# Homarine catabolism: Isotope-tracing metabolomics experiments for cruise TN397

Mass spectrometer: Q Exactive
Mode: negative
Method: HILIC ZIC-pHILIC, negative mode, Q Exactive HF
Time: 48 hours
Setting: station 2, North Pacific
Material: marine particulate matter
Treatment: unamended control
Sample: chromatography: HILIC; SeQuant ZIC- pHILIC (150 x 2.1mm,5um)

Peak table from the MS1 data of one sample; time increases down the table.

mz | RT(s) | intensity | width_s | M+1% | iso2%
134.0589 | 18 | 6.1e4 | 9 | - | -
188.0573 | 19 | 8.2e4 | 17 | - | -
221.1547 | 19 | 7.0e4 | 11 | - | -
293.1765 | 19 | 4.6e4 | 10 | - | -
88.9870 | 20 | 7.5e4 | 10 | - | -
228.0697 | 22 | 8.0e4 | 13 | - | -
139.0505 | 22 | 7.4e4 | 7 | - | -
61.0012 | 23 | 4.3e5 | 4 | - | -
120.9369 | 23 | 1.3e5 | 52 | - | -
239.1400 | 23 | 7.8e4 | 21 | - | -
227.0189 | 23 | 6.0e4 | 9 | - | -
176.9321 | 23 | 5.5e4 | 7 | - | -
213.0737 | 24 | 1.1e5 | 9 | - | -
61.0368 | 24 | 9.2e4 | 8 | - | -
112.0142 | 24 | 4.4e4 | 12 | - | -
61.9982 | 25 | 1.4e5 | 19 | - | -
235.1214 | 25 | 8.1e4 | 49 | - | -
308.0484 | 26 | 1.3e5 | 22 | - | -
216.8968 | 27 | 6.0e4 | 9 | - | -
336.3278 | 28 | 8.0e4 | 36 | - | -
61.0088 | 29 | 6.1e4 | 13 | - | -
115.0502 | 29 | 8.8e4 | 6 | - | -
129.0549 | 29 | 6.9e4 | 9 | - | -
99.0440 | 29 | 4.5e4 | 6 | - | -
61.0053 | 30 | 5.6e4 | 9 | - | -
193.0728 | 30 | 5.0e4 | 4 | - | -
183.0671 | 33 | 9.3e4 | 11 | - | -
213.0884 | 33 | 8.2e4 | 12 | - | -
61.0014 | 34 | 4.4e5 | 13 | - | -
203.0935 | 34 | 6.2e4 | 17 | - | -
93.0083 | 35 | 2.4e5 | 6 | - | -
225.0892 | 35 | 8.3e4 | 37 | - | -
155.0355 | 35 | 7.4e4 | 21 | - | -
169.0513 | 35 | 6.5e4 | 9 | - | -
82.9599 | 35 | 6.5e4 | 25 | - | -
187.0732 | 35 | 5.1e4 | 9 | - | -
97.0093 | 36 | 1.1e5 | 21 | - | -
176.9320 | 36 | 7.4e4 | 8 | - | -
108.0445 | 37 | 4.9e4 | 6 | - | -
124.0007 | 38 | 9.0e4 | 15 | - | -
97.2066 | 38 | 7.4e4 | 23 | - | -
248.7667 | 38 | 6.8e4 | 6 | - | -
196.0624 | 38 | 5.5e4 | 9 | - | -
121.0510 | 39 | 4.9e5 | 17 | - | -
213.0894 | 39 | 7.2e4 | 7 | - | -
96.0445 | 39 | 5.0e4 | 8 | - | -
61.0175 | 40 | 5.1e5 | 6 | - | -
96.9088 | 40 | 1.8e5 | 9 | - | -
176.9971 | 40 | 7.7e4 | 22 | - | -
110.0237 | 40 | 6.4e4 | 48 | - | -
122.0350 | 41 | 3.8e5 | 15 | - | -
137.0460 | 41 | 8.9e4 | 33 | - | -
112.0394 | 41 | 6.4e4 | 34 | - | -
112.0507 | 41 | 5.9e4 | 16 | - | -
99.0441 | 41 | 5.4e4 | 6 | - | -
115.0503 | 42 | 7.2e4 | 43 | - | -
199.1701 | 42 | 6.7e4 | 35 | - | -
78.9178 | 42 | 4.5e4 | 12 | - | -
120.0193 | 43 | 1.1e5 | 12 | - | -
114.9351 | 43 | 5.5e4 | 8 | - | -
147.0305 | 43 | 4.6e4 | 8 | - | -
63.9995 | 44 | 1.0e5 | 153 | - | -
176.0572 | 44 | 4.9e4 | 12 | - | -
456.8093 | 44 | 4.9e4 | 12 | - | -
112.0142 | 44 | 4.7e4 | 6 | - | -
107.0492 | 45 | 5.4e4 | 15 | - | -
125.0711 | 46 | 8.8e4 | 13 | - | -
149.0825 | 46 | 7.8e4 | 13 | - | -
99.0554 | 46 | 5.4e4 | 13 | - | -
187.0732 | 46 | 4.9e4 | 9 | - | -
123.9059 | 47 | 5.7e4 | 8 | - | -
111.0554 | 48 | 5.2e5 | 9 | - | -
109.0509 | 48 | 1.3e5 | 9 | - | -
94.0400 | 48 | 9.7e4 | 32 | - | -
61.0431 | 48 | 7.6e4 | 23 | - | -
239.1401 | 48 | 7.1e4 | 32 | - | -
114.9351 | 48 | 6.9e4 | 6 | - | -
169.0514 | 48 | 6.6e4 | 16 | - | -
137.0541 | 48 | 5.6e4 | 8 | - | -
173.0827 | 49 | 2.1e5 | 14 | - | -
123.0667 | 49 | 1.7e5 | 14 | - | -
148.0621 | 49 | 1.3e5 | 18 | - | -
84.0273 | 49 | 1.2e5 | 27 | - | -
152.0459 | 49 | 1.0e5 | 34 | - | -
140.0457 | 49 | 9.9e4 | 27 | - | -
151.0617 | 49 | 9.9e4 | 20 | - | -
79.0290 | 49 | 9.0e4 | 42 | - | -
61.0364 | 49 | 8.3e4 | 6 | - | -
204.0887 | 49 | 8.0e4 | 13 | - | -
110.0714 | 49 | 5.9e4 | 14 | - | -
239.1062 | 49 | 5.9e4 | 47 | - | -
176.0825 | 49 | 5.8e4 | 8 | - | -
137.0712 | 49 | 5.3e4 | 10 | - | -
119.0479 | 49 | 5.2e4 | 5 | - | -
85.9986 | 49 | 4.8e4 | 9 | - | -
96.7124 | 50 | 6.6e4 | 20 | - | -
200.0939 | 51 | 1.4e5 | 16 | - | -
61.0271 | 51 | 1.2e5 | 32 | - | -
93.0277 | 51 | 9.3e4 | 20 | - | -
68.0243 | 51 | 8.4e4 | 20 | - | -
80.0243 | 51 | 8.2e4 | 13 | - | -
123.0190 | 51 | 7.6e4 | 20 | - | -
112.0506 | 51 | 7.2e4 | 12 | - | -
121.0592 | 51 | 5.2e4 | 8 | - | -
228.0699 | 52 | 6.5e4 | 21 | - | -
117.0448 | 53 | 6.5e4 | 13 | - | -
149.0826 | 53 | 4.4e4 | 7 | - | -
168.0495 | 54 | 8.4e4 | 56 | - | -
72.9920 | 54 | 7.0e4 | 8 | - | -
124.0006 | 54 | 5.8e4 | 10 | - | -
97.0087 | 55 | 9.7e4 | 20 | - | -
128.0345 | 55 | 5.4e4 | 11 | - | -
238.1278 | 55 | 4.6e4 | 12 | - | -
108.0557 | 55 | 2.4e5 | 36 | - | -
121.0398 | 55 | 1.9e5 | 10 | - | -
166.0617 | 55 | 7.8e4 | 12 | - | -
143.0355 | 55 | 7.0e4 | 18 | - | -
91.0390 | 55 | 4.9e4 | 20 | - | -
196.0625 | 57 | 6.2e4 | 32 | - | -
82.9599 | 57 | 7.1e4 | 41 | - | -
93.0448 | 58 | 7.1e4 | 26 | - | -
293.1765 | 58 | 6.8e4 | 17 | - | -
174.0667 | 58 | 6.8e4 | 35 | - | -
248.7670 | 58 | 6.5e4 | 7 | - | -
78.9178 | 58 | 4.5e4 | 11 | - | -
96.9087 | 59 | 2.0e5 | 15 | - | -
61.0174 | 61 | 5.5e5 | 18 | - | -
97.2066 | 63 | 6.4e4 | 17 | - | -
170.9963 | 63 | 5.8e4 | 12 | - | -
147.0668 | 64 | 4.8e5 | 17 | - | -
96.0557 | 64 | 3.8e5 | 17 | - | -
162.0667 | 64 | 3.1e5 | 12 | - | -
144.0559 | 64 | 2.2e5 | 22 | - | -
119.0353 | 64 | 1.1e5 | 19 | - | -
164.0459 | 64 | 9.3e4 | 32 | - | -
138.0301 | 64 | 9.1e4 | 37 | - | -
94.0036 | 64 | 8.5e4 | 24 | - | -
199.0735 | 64 | 8.4e4 | 27 | - | -
84.0444 | 64 | 8.1e4 | 30 | - | -
68.0243 | 64 | 6.6e4 | 11 | - | -
122.0350 | 65 | 4.6e5 | 22 | - | -
90.0087 | 65 | 4.6e5 | 14 | - | -
159.0670 | 65 | 3.6e5 | 11 | - | -
186.0781 | 65 | 2.9e5 | 6 | - | -
173.0827 | 65 | 2.1e5 | 17 | - | -
161.0827 | 65 | 2.0e5 | 6 | - | -
188.0935 | 65 | 8.1e4 | 17 | - | -
146.0545 | 65 | 7.1e4 | 33 | - | -
121.0591 | 65 | 6.9e4 | 16 | - | -
96.7125 | 65 | 6.5e4 | 14 | - | -
149.0825 | 65 | 6.2e4 | 9 | - | -
117.0449 | 65 | 5.7e4 | 6 | - | -
230.1050 | 65 | 5.4e4 | 7 | - | -
163.0618 | 66 | 4.9e5 | 6 | - | -
198.0782 | 66 | 1.7e5 | 21 | - | -
184.0624 | 66 | 1.1e5 | 8 | - | -
213.0889 | 66 | 1.1e5 | 12 | - | -
96.9413 | 66 | 1.1e5 | 49 | - | -
155.0356 | 66 | 8.6e4 | 6 | - | -
147.0305 | 67 | 7.3e4 | 33 | - | -
166.0617 | 67 | 6.6e4 | 15 | - | -
169.0514 | 67 | 4.6e4 | 7 | - | -
116.9276 | 70 | 3.7e5 | 206 | - | -
124.9542 | 70 | 5.7e4 | 7 | - | -
61.0368 | 71 | 7.3e4 | 15 | - | -
426.9682 | 71 | 7.3e4 | 8 | - | -
114.9352 | 71 | 6.1e4 | 23 | - | -
61.0359 | 72 | 1.2e5 | 31 | - | -
134.0589 | 72 | 7.5e4 | 9 | - | -
61.0431 | 72 | 7.0e4 | 15 | - | -
93.0448 | 72 | 6.7e4 | 11 | - | -
176.0825 | 72 | 5.4e4 | 13 | - | -
76.0029 | 73 | 1.3e5 | 33 | - | -
265.1485 | 73 | 9.3e4 | 11 | - | -
170.9963 | 73 | 5.5e4 | 19 | - | -
314.8774 | 73 | 4.7e4 | 7 | - | -
72.9920 | 74 | 8.4e4 | 16 | - | -
401.0281 | 74 | 7.6e4 | 6 | - | -
68.0243 | 74 | 6.4e4 | 10 | - | -
379.0769 | 74 | 6.4e4 | 10 | - | -
80.0243 | 74 | 5.8e4 | 15 | - | -
76.9869 | 75 | 3.6e5 | 15 | - | -
151.0617 | 75 | 6.1e4 | 25 | - | -
239.1063 | 75 | 5.6e4 | 19 | - | -
429.0739 | 75 | 4.8e4 | 6 | - | -
298.9434 | 76 | 4.6e5 | 6 | - | -
201.0694 | 76 | 1.3e5 | 9 | - | -
365.0610 | 76 | 1.0e5 | 8 | - | -
164.0823 | 76 | 8.9e4 | 44 | - | -
239.1401 | 76 | 6.2e4 | 12 | - | -
165.0405 | 76 | 5.9e4 | 12 | - | -
213.0888 | 76 | 4.9e4 | 6 | - | -
351.0457 | 77 | 2.3e5 | 6 | - | -
337.0154 | 77 | 1.0e5 | 6 | - | -
168.0496 | 77 | 8.6e4 | 14 | - | -
101.0346 | 77 | 6.2e4 | 6 | - | -
107.0492 | 77 | 6.2e4 | 17 | - | -
365.2702 | 77 | 6.1e4 | 6 | - | -
251.2020 | 78 | 3.5e5 | 11 | - | -
301.0485 | 78 | 2.2e5 | 6 | - | -
169.0514 | 78 | 5.9e4 | 6 | - | -
176.9972 | 78 | 5.5e4 | 8 | - | -
203.0934 | 78 | 5.5e4 | 9 | - | -
343.2282 | 79 | 1.2e5 | 14 | - | -
208.0590 | 79 | 8.5e4 | 5 | - | -
142.0402 | 79 | 6.7e4 | 18 | - | -
194.0615 | 79 | 6.6e4 | 6 | - | -
317.2128 | 80 | 4.8e5 | 11 | 21 | -
323.2233 | 80 | 3.5e5 | 15 | - | -
275.2021 | 80 | 2.9e5 | 12 | - | -
359.2234 | 80 | 2.5e5 | 11 | 23 | -
223.1703 | 80 | 2.1e5 | 8 | - | -
315.0644 | 80 | 1.7e5 | 8 | - | -
287.0327 | 80 | 1.0e5 | 5 | - | -
97.0101 | 80 | 1.0e5 | 10 | - | -
187.0536 | 80 | 7.3e4 | 6 | - | -
315.1971 | 80 | 6.9e4 | 18 | - | -
146.0464 | 80 | 5.9e4 | 22 | - | -
309.1712 | 81 | 2.5e5 | 7 | - | -
249.1861 | 81 | 1.8e5 | 9 | - | -
237.0356 | 81 | 1.6e5 | 5 | - | -
213.1859 | 81 | 1.3e5 | 12 | - | -
325.2026 | 81 | 1.2e5 | 16 | - | -
293.2128 | 81 | 1.1e5 | 12 | - | -
251.0515 | 81 | 8.1e4 | 5 | - | -
239.1288 | 81 | 8.1e4 | 9 | - | -
210.0785 | 81 | 6.9e4 | 46 | - | -
289.1815 | 81 | 4.9e5 | 10 | 22 | -
291.1971 | 81 | 3.5e5 | 8 | 29 | -
221.1546 | 81 | 1.8e5 | 9 | - | -
267.1969 | 81 | 1.3e5 | 11 | - | -
334.2109 | 81 | 1.0e5 | 12 | - | -
353.0108 | 81 | 9.7e4 | 6 | - | -
197.1544 | 81 | 7.5e4 | 9 | - | -
97.2066 | 81 | 6.0e4 | 7 | - | -
110.0713 | 81 | 4.6e4 | 6 | - | -
273.0031 | 82 | 1.8e5 | 5 | - | -
215.1651 | 82 | 1.5e5 | 9 | - | -
205.1232 | 82 | 1.4e5 | 7 | - | -
214.0804 | 82 | 1.3e5 | 29 | - | -
294.1795 | 82 | 1.1e5 | 9 | - | -
115.0292 | 82 | 9.4e4 | 46 | - | -
252.2053 | 82 | 9.0e4 | 12 | - | -
313.1816 | 82 | 8.5e4 | 11 | - | -
297.1711 | 82 | 8.3e4 | 12 | - | -
112.0394 | 82 | 6.7e4 | 11 | - | -
324.2269 | 82 | 6.0e4 | 12 | - | -
185.1543 | 83 | 2.2e5 | 9 | - | -
269.2128 | 83 | 2.2e5 | 10 | - | -
337.2390 | 83 | 1.8e5 | 14 | - | -
331.1920 | 83 | 1.0e5 | 15 | - | -
193.1230 | 83 | 8.1e4 | 8 | - | -
164.0459 | 83 | 6.1e4 | 17 | - | -
249.1775 | 83 | 4.4e4 | 10 | - | -
333.2078 | 84 | 5.0e5 | 11 | - | -
195.0512 | 84 | 1.6e5 | 7 | - | -
305.1763 | 84 | 1.5e5 | 9 | - | -
265.1816 | 84 | 1.1e5 | 9 | - | -
84.0273 | 84 | 1.1e5 | 14 | - | -
355.2496 | 84 | 1.0e5 | 14 | - | -
203.0135 | 84 | 8.5e4 | 4 | - | -
129.0549 | 84 | 8.3e4 | 8 | - | -
329.1762 | 84 | 8.2e4 | 12 | - | -
243.1967 | 84 | 7.0e4 | 10 | - | -
96.7125 | 84 | 4.6e4 | 7 | - | -
263.1657 | 85 | 2.9e5 | 10 | - | -
194.0433 | 85 | 2.6e5 | 8 | - | -
377.2339 | 85 | 2.0e5 | 9 | 25 | -
335.2235 | 85 | 9.8e4 | 10 | - | -
179.0709 | 85 | 9.0e4 | 6 | - | -
241.1811 | 85 | 8.9e4 | 5 | - | -
375.2184 | 85 | 7.8e4 | 13 | - | -
195.1386 | 85 | 7.6e4 | 7 | - | -
211.9121 | 85 | 6.7e4 | 5 | - | -
107.0492 | 85 | 6.2e4 | 5 | - | -
162.9818 | 86 | 4.9e5 | 5 | - | -
118.9916 | 86 | 1.6e5 | 5 | - | -
307.1920 | 86 | 1.1e5 | 11 | - | -
187.1336 | 87 | 1.0e5 | 8 | - | -
347.1870 | 87 | 9.4e4 | 15 | - | -
169.1229 | 87 | 9.3e4 | 5 | - | -
143.0355 | 87 | 7.5e4 | 14 | - | -
214.6097 | 87 | 7.4e4 | 7 | - | -
155.0355 | 87 | 7.3e4 | 44 | - | -
80.9158 | 87 | 6.1e4 | 16 | - | -
211.0736 | 87 | 5.2e4 | 16 | - | -
248.7667 | 87 | 5.1e4 | 5 | - | -
173.1179 | 88 | 1.9e5 | 5 | - | -
225.0892 | 88 | 8.8e4 | 55 | - | -
148.9519 | 88 | 8.4e4 | 5 | - | -
213.1495 | 88 | 7.9e4 | 11 | - | -
169.0513 | 88 | 5.7e4 | 6 | - | -
138.0302 | 88 | 5.5e4 | 16 | - | -
149.0825 | 88 | 5.4e4 | 13 | - | -
150.0301 | 88 | 4.6e4 | 14 | - | -
309.2078 | 89 | 1.6e5 | 14 | - | -
349.2028 | 89 | 1.6e5 | 13 | - | -
61.0271 | 89 | 1.0e5 | 15 | - | -
288.9979 | 89 | 9.3e4 | 8 | - | -
327.2180 | 89 | 8.2e4 | 10 | - | -
155.1070 | 89 | 5.9e4 | 11 | - | -
365.1974 | 89 | 5.4e4 | 12 | - | -
167.1072 | 90 | 1.4e5 | 5 | - | -
165.0915 | 90 | 9.6e4 | 8 | - | -
353.2339 | 90 | 8.2e4 | 14 | - | -
199.1337 | 90 | 8.1e4 | 9 | - | -
117.0189 | 90 | 7.6e4 | 14 | - | -
137.0460 | 90 | 7.1e4 | 22 | - | -
115.0503 | 90 | 6.5e4 | 45 | - | -
134.0589 | 90 | 6.4e4 | 7 | - | -
110.0237 | 90 | 5.1e4 | 13 | - | -
313.1451 | 91 | 9.4e4 | 8 | - | -
79.0290 | 91 | 7.6e4 | 6 | - | -
140.0457 | 91 | 7.0e4 | 12 | - | -
191.0568 | 91 | 6.2e4 | 11 | - | -
147.0305 | 91 | 5.7e4 | 5 | - | -
351.2184 | 91 | 2.0e5 | 12 | - | -
177.0916 | 91 | 1.3e5 | 8 | - | -
114.9352 | 91 | 8.3e4 | 49 | - | -
189.6181 | 92 | 8.5e4 | 11 | - | -
204.0887 | 92 | 8.1e4 | 19 | - | -
239.1402 | 92 | 6.8e4 | 16 | - | -
176.0823 | 92 | 5.8e4 | 10 | - | -
188.0575 | 92 | 5.0e4 | 6 | - | -
225.0074 | 93 | 2.8e5 | 6 | - | -
208.9899 | 93 | 1.2e5 | 7 | - | -
151.0756 | 93 | 6.6e4 | 9 | - | -
228.0699 | 93 | 5.2e4 | 7 | - | -
174.9370 | 93 | 4.6e4 | 10 | - | -
319.1402 | 94 | 3.9e5 | 7 | 13 | -
179.0345 | 94 | 1.2e5 | 7 | - | -
277.1561 | 95 | 1.9e5 | 10 | - | -
183.1022 | 95 | 1.6e5 | 6 | - | -
311.1869 | 95 | 1.1e5 | 8 | - | -
61.0275 | 95 | 1.0e5 | 7 | - | -
163.0759 | 95 | 9.0e4 | 11 | - | -
159.1020 | 95 | 8.5e4 | 12 | - | -
96.0444 | 95 | 4.9e4 | 13 | - | -
123.9506 | 95 | 4.8e4 | 24 | - | -
243.1717 | 96 | 4.2e5 | 9 | 13 | -
279.1608 | 96 | 5.4e4 | 8 | - | -
375.1666 | 97 | 1.2e5 | 7 | - | -
141.0912 | 97 | 1.1e5 | 7 | - | -
61.0368 | 97 | 5.7e4 | 7 | - | -
193.0504 | 97 | 4.8e4 | 6 | - | -
165.0187 | 98 | 1.4e5 | 9 | - | -
213.0888 | 98 | 1.1e5 | 6 | - | -
188.0936 | 98 | 1.1e5 | 29 | - | -
119.0354 | 98 | 9.6e4 | 8 | - | -
196.0626 | 98 | 6.2e4 | 7 | - | -
314.2093 | 99 | 8.0e4 | 8 | - | -
91.0390 | 99 | 7.8e4 | 27 | - | -
203.0934 | 99 | 7.3e4 | 15 | - | -
61.0431 | 99 | 6.2e4 | 11 | - | -
159.0069 | 100 | 1.7e5 | 7 | - | -
242.1764 | 100 | 1.6e5 | 8 | - | -
214.9686 | 100 | 1.5e5 | 6 | - | -
122.0350 | 101 | 2.9e5 | 8 | - | -
197.0817 | 101 | 2.3e5 | 10 | - | -
201.1493 | 101 | 1.9e5 | 6 | - | -
96.9412 | 101 | 7.7e4 | 36 | - | -
139.0757 | 101 | 7.5e4 | 6 | - | -
209.1182 | 101 | 5.1e4 | 7 | - | -
89.0417 | 102 | 8.0e4 | 7 | - | -
151.0393 | 102 | 1.3e5 | 10 | - | -
263.1405 | 102 | 1.2e5 | 11 | - | -
261.1283 | 103 | 1.8e5 | 8 | - | -
96.9088 | 103 | 1.4e5 | 16 | - | -
97.0085 | 103 | 1.2e5 | 6 | - | -
164.0824 | 103 | 1.2e5 | 25 | - | -
147.0304 | 103 | 8.1e4 | 17 | - | -
173.1179 | 103 | 8.0e4 | 5 | - | -
248.7668 | 103 | 7.5e4 | 14 | - | -
131.0435 | 103 | 6.1e4 | 10 | - | -
143.0355 | 103 | 5.5e4 | 16 | - | -
211.9124 | 103 | 5.3e4 | 8 | - | -
171.1021 | 104 | 2.7e5 | 15 | - | -
145.0863 | 104 | 1.3e5 | 6 | - | -
122.0714 | 104 | 9.7e4 | 31 | - | -
85.0396 | 104 | 9.0e4 | 21 | - | -
87.0189 | 104 | 7.2e4 | 72 | - | -
153.0914 | 104 | 6.9e4 | 19 | - | -
156.0658 | 104 | 5.8e4 | 4 | - | -
76.9869 | 105 | 5.0e5 | 6 | - | -
122.0350 | 105 | 5.0e5 | 29 | - | -
107.0241 | 105 | 4.4e5 | 16 | - | -
65.9974 | 105 | 3.8e5 | 16 | - | -
138.0665 | 105 | 3.7e5 | 15 | - | -
96.0557 | 105 | 3.3e5 | 42 | - | -
69.0083 | 105 | 3.1e5 | 18 | - | -
121.0398 | 105 | 3.1e5 | 5 | - | -
149.0461 | 105 | 2.6e5 | 20 | - | -
146.0716 | 105 | 2.6e5 | 24 | - | -
135.0668 | 105 | 2.4e5 | 20 | - | -
84.0192 | 105 | 2.2e5 | 18 | - | -
162.0779 | 105 | 1.9e5 | 15 | - | -
98.0349 | 105 | 1.7e5 | 22 | - | -
94.0036 | 105 | 1.3e5 | 10 | - | -
137.0460 | 105 | 1.3e5 | 16 | - | -
140.0457 | 105 | 1.1e5 | 49 | - | -
